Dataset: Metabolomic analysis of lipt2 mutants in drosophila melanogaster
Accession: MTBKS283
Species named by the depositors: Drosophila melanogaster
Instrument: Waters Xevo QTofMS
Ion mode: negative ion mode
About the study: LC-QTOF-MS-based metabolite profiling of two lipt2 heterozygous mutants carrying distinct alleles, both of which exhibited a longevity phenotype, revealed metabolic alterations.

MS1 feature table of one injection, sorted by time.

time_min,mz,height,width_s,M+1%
0.44,143.035,6.3e1,5,-
0.44,214.051,5.5e1,6,-
0.44,556.168,4.4e1,4,-
0.45,376.103,9.0e2,6,15
0.45,466.125,6.3e2,4,17
0.45,401.132,4.4e2,6,-
0.45,718.219,3.3e2,3,26
0.45,487.180,1.6e2,3,-
0.45,71.014,1.1e2,6,-
0.45,294.122,7.9e1,4,-
0.45,808.242,7.6e1,3,32
0.45,164.041,6.3e1,7,-
0.45,753.209,4.1e1,4,-
0.45,181.070,3.6e1,3,-
0.45,225.061,3.4e1,4,-
0.45,149.043,1.9e1,8,-
0.46,456.175,1.4e2,4,-
0.46,387.116,8.7e1,7,-
0.46,402.140,7.1e1,6,-
0.47,114.057,5.5e2,5,8
0.47,403.131,2.2e1,5,-
0.47,503.161,2.0e1,5,-
0.47,295.118,1.8e1,3,-
0.49,559.173,6.4e1,5,-
0.49,584.200,4.2e1,4,-
0.49,307.077,4.1e1,4,-
0.49,297.125,4.1e1,6,-
0.50,482.131,1.1e2,4,-
0.50,323.079,5.2e1,6,-
0.50,665.211,5.2e1,6,-
0.50,320.077,4.6e1,6,-
0.50,99.010,3.4e1,6,-
0.50,177.037,2.3e1,5,-
0.50,129.020,2.3e1,6,-
0.50,725.233,2.0e1,6,-
0.50,271.109,2.0e1,5,-
0.51,140.012,3.7e2,8,-
0.51,242.081,2.0e2,7,-
0.51,226.999,3.2e1,7,-
0.51,173.012,2.8e1,6,-
0.52,168.043,1.8e2,8,-
0.52,78.960,7.0e1,8,-
0.52,116.074,6.7e1,4,-
0.52,228.064,4.9e1,8,-
0.52,827.264,1.8e1,4,-
0.54,281.038,3.2e1,6,-
0.56,215.113,2.1e1,2,-
0.58,202.990,1.5e1,6,-
0.60,148.043,6.0e1,6,-
0.61,142.973,1.7e1,5,-
0.64,156.991,6.2e1,19,-
0.65,141.017,1.4e2,19,-
0.66,127.001,3.8e1,15,-
0.68,146.081,2.5e1,4,-
0.70,180.067,1.6e2,6,-
0.73,162.041,2.5e1,8,-
0.73,119.037,2.4e1,26,-
0.73,181.070,1.6e1,4,-
0.75,217.005,7.8e1,18,-
0.79,507.151,1.5e2,4,-
0.80,253.072,6.8e2,5,9
0.80,78.959,3.0e1,6,-
0.80,291.032,2.2e1,6,-
0.80,96.970,2.0e1,4,-
0.81,130.088,1.4e2,8,-
0.86,146.046,1.8e3,6,7
0.86,128.036,2.2e2,5,7
0.86,102.056,7.0e1,5,-
0.86,315.084,3.2e1,7,-
0.86,118.919,1.7e1,4,-
0.87,331.049,3.3e1,4,-
0.87,317.042,2.2e1,6,-
0.88,132.030,7.5e2,6,6
0.88,301.064,2.6e1,6,-
0.90,333.059,4.2e1,6,-
0.90,115.005,2.7e1,8,-
0.93,258.038,3.1e1,6,-
0.98,217.003,4.3e1,6,-
1.00,236.078,5.3e1,4,-
1.00,101.025,1.5e1,6,-
1.01,429.077,3.3e1,6,-
1.01,149.045,2.6e1,3,-
1.02,391.110,4.7e2,3,12
1.02,413.088,3.5e1,6,-
1.02,165.040,2.4e1,8,-
1.02,159.028,2.4e1,3,-
1.02,294.035,2.3e1,3,-
1.02,89.023,1.7e1,8,-
1.04,195.050,6.6e3,6,-
1.04,197.058,1.6e2,6,18
1.04,176.936,1.6e2,4,-
1.04,129.020,1.2e2,12,-
1.04,177.040,4.3e1,5,-
1.04,135.032,2.3e1,6,-
1.04,75.010,1.7e1,4,-
1.06,96.969,7.6e2,7,-
1.06,196.057,3.5e2,10,-
1.06,293.025,1.3e2,7,-
1.06,78.960,1.1e2,4,-
1.07,183.016,2.9e2,3,-
